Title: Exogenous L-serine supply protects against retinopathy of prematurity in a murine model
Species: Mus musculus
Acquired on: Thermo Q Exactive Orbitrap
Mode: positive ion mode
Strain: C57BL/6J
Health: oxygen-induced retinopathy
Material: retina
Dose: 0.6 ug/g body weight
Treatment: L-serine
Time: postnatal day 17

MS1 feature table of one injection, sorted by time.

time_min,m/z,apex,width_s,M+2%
8.18,159.0642,3.3e4,6,-
8.18,349.0731,3.2e4,23,-
8.18,236.9154,2.7e4,41,-
8.18,227.0628,2.7e4,14,-
8.18,293.0730,2.4e4,29,-
8.20,281.0472,5.4e4,24,-
8.20,187.0359,4.8e4,17,-
8.23,112.9999,1.5e5,10,-
8.23,239.0003,6.4e4,19,-
8.23,148.0963,5.1e4,14,-
8.23,123.9643,5.0e4,48,-
8.23,209.0176,3.7e4,14,-
8.23,190.0500,3.1e4,23,-
8.23,263.0367,2.8e4,26,-
8.25,137.0169,1.3e5,12,-
8.25,229.0494,1.0e5,14,-
8.25,237.9102,8.5e4,45,-
8.25,144.1016,5.8e4,19,-
8.25,139.1226,5.4e4,12,-
8.25,318.1899,5.1e4,16,-
8.25,219.1351,4.4e4,18,-
8.25,159.0647,4.3e4,11,-
8.25,144.9507,4.1e4,19,-
8.25,786.1627,3.7e4,13,-
8.25,199.0082,2.4e4,16,-
8.27,295.1277,1.4e5,11,-
8.27,110.0714,7.7e4,16,-
8.27,225.0972,2.7e4,20,-
8.29,218.1966,1.3e5,11,-
8.29,218.0810,8.5e4,5,-
8.29,235.0600,2.3e4,26,-
8.31,103.9554,1.3e5,15,-
8.31,220.1447,4.9e4,16,-
8.34,473.1767,2.5e5,14,-
8.34,188.1161,1.3e5,16,-
8.34,218.1951,9.4e4,15,-
8.34,117.0573,9.3e4,6,-
8.34,218.0783,8.0e4,10,-
8.34,130.0761,4.8e4,18,-
8.34,103.0755,2.2e4,117,-
8.36,121.9661,1.0e5,48,-
8.36,205.1492,7.4e4,15,-
8.36,147.9832,7.2e4,51,-
8.36,430.1559,5.7e4,14,-
8.36,206.0392,5.3e4,13,-
8.36,231.1693,4.8e4,14,-
8.36,265.0340,2.4e4,12,-
8.36,88.4572,2.4e4,39,-
8.38,188.1177,1.3e5,12,-
8.38,188.0242,1.3e5,10,-
8.38,249.0599,1.0e5,15,-
8.38,142.0649,8.3e4,13,-
8.38,137.0751,5.4e4,9,-
8.38,329.0040,3.3e4,40,-
8.38,238.0734,2.8e4,11,-
8.38,78.3569,2.6e4,17,-
8.38,144.0440,2.2e4,11,-
8.41,91.0546,1.2e5,15,-
8.41,409.1856,1.1e5,11,-
8.41,117.0573,9.8e4,8,-
8.41,245.1486,6.7e4,12,-
8.41,115.0543,6.5e4,15,-
8.41,160.0752,5.5e4,13,-
8.41,283.0734,3.7e4,16,-
8.41,157.0757,3.4e4,5,-
8.41,166.0469,2.5e4,15,-
8.41,190.0566,2.4e4,19,-
8.43,184.0574,2.5e5,12,-
8.43,261.1434,2.2e5,9,-
8.43,144.0652,2.0e5,15,-
8.43,168.0893,1.7e5,14,-
8.43,143.0726,1.2e5,16,-
8.43,189.1225,8.5e4,10,-
8.43,206.0939,7.5e4,12,-
8.43,105.9536,6.6e4,31,-
8.43,95.0131,6.0e4,11,-
8.43,189.0668,5.1e4,15,-
8.43,89.0552,3.9e4,9,-
8.43,115.0502,3.6e4,12,-
8.43,283.1253,3.6e4,8,-
8.43,131.0466,3.0e4,11,-
8.43,117.0697,2.2e4,6,-
8.45,99.0443,1.1e5,14,-
8.45,205.0443,7.1e4,10,-
8.45,201.0863,6.0e4,9,-
8.45,79.0421,5.7e4,24,-
8.45,240.0525,4.5e4,12,-
8.45,98.0603,3.5e4,19,-
8.47,163.0725,1.1e5,14,-
8.47,103.9554,1.1e5,17,-
8.47,442.1180,1.1e5,16,-
8.47,213.1126,9.5e4,16,-
8.47,80.0499,8.0e4,20,-
8.47,218.1126,6.6e4,8,-
8.47,221.8802,2.9e4,10,-
8.47,88.4576,2.7e4,6,-
8.47,136.0633,2.6e4,15,-
8.47,133.9948,2.6e4,20,-
8.47,69.8921,2.5e4,30,-
8.50,152.0909,2.1e5,6,-
8.50,276.1794,1.8e5,14,-
8.50,152.0231,1.6e5,5,-
8.50,313.1242,1.4e5,10,-
8.50,132.1297,1.0e5,8,-
8.50,86.1116,8.4e4,6,-
8.50,132.0747,8.0e4,8,-
8.50,139.1489,4.3e4,13,-
8.50,91.1136,2.3e4,11,-
8.50,166.0204,2.2e4,27,-
8.52,126.0218,2.5e4,8,-
8.54,588.1098,2.8e4,9,-
8.54,82.0522,2.4e4,8,-
8.56,175.0707,2.3e5,9,-
8.56,69.0704,1.6e5,12,-
8.56,184.0631,1.6e5,12,-
8.56,138.1154,1.5e5,12,-
8.56,283.1503,1.1e5,9,-
8.56,91.1073,1.1e5,12,-
8.56,417.0858,7.1e4,13,-
8.56,267.0575,6.2e4,16,-
8.56,74.0871,6.1e4,9,-
8.56,341.0608,5.1e4,11,-
8.56,87.0938,4.4e4,11,-
8.56,197.0525,3.8e4,11,-
8.56,69.8927,2.9e4,21,-
8.56,173.9961,2.6e4,15,-
8.56,141.1229,2.5e4,9,-
8.56,172.1519,2.4e4,52,-
8.56,433.0602,2.4e4,12,-
8.56,78.3576,2.2e4,10,-
8.56,87.0557,2.2e4,11,-
8.56,310.1303,2.2e4,32,-
8.58,110.0350,2.4e5,14,-
8.58,303.1049,2.1e5,10,-
8.58,158.0442,1.3e5,8,-
8.58,98.9844,7.2e4,16,-
8.58,155.0099,6.9e4,7,-
8.58,133.0987,5.1e4,11,-
8.58,290.1670,4.4e4,7,-
8.58,196.0197,4.2e4,11,-
8.58,197.1138,3.2e4,14,-
8.58,78.3565,2.9e4,10,-
8.58,84.6696,2.9e4,11,-
8.58,239.1049,2.7e4,8,-
8.58,109.0509,2.6e4,12,-
8.58,191.0088,2.5e4,15,-
8.58,88.0397,2.5e4,11,-
8.58,88.0219,2.5e4,17,-
8.58,221.8818,2.3e4,14,-
8.58,210.0421,2.2e4,7,-
8.60,150.0908,2.3e5,10,-
8.60,139.1480,5.5e4,12,-
8.60,92.1264,4.3e4,13,-
8.60,134.0459,4.1e4,10,-
8.60,211.9792,3.2e4,11,-
8.60,273.1294,2.8e4,12,-
8.60,138.1216,2.8e4,11,-
8.60,128.0453,2.5e4,14,-
8.60,347.2414,2.3e4,42,-
8.63,153.0401,2.4e5,14,-
8.63,255.0038,6.0e4,12,-
8.63,175.0349,5.1e4,15,-
8.63,86.0827,5.0e4,7,-
8.63,88.4575,2.5e4,16,-
8.63,252.1081,2.3e4,36,-
8.65,301.1065,1.2e5,10,-
8.65,91.0401,9.2e4,13,-
8.65,156.1066,6.6e4,13,-
8.65,253.0056,6.4e4,14,-
8.65,157.0710,5.6e4,10,-
8.65,234.0786,5.3e4,10,-
8.65,139.9875,4.4e4,19,-
8.65,89.0423,4.1e4,12,-
8.65,115.0212,3.9e4,11,-
8.65,138.0774,2.8e4,10,-
8.65,84.6706,2.7e4,16,-
8.65,157.1330,2.2e4,73,-
8.65,193.0011,2.2e4,22,-
8.65,307.0634,2.2e4,7,-
8.67,151.0574,1.9e5,11,-
8.67,107.0656,1.3e5,10,-
8.67,140.0440,1.2e5,10,-
8.67,175.0529,8.4e4,14,-
8.67,134.0310,7.3e4,11,-
8.67,151.0550,7.0e4,13,-
8.67,105.0006,5.1e4,11,-
8.67,85.0111,4.4e4,14,-
8.67,227.1128,3.2e4,17,-
8.67,157.0779,2.9e4,8,-
8.67,285.0819,2.9e4,10,-
8.67,89.1077,2.8e4,22,-
8.67,108.0601,2.7e4,13,-
8.67,307.1203,2.6e4,10,-
8.67,100.0218,2.3e4,11,-
8.70,150.0242,2.4e5,5,-
8.70,133.0034,1.1e5,7,-
8.70,133.0588,1.0e5,11,-
8.70,105.0370,5.1e4,11,-
8.70,155.0745,4.1e4,12,-
8.70,104.0337,3.7e4,8,-
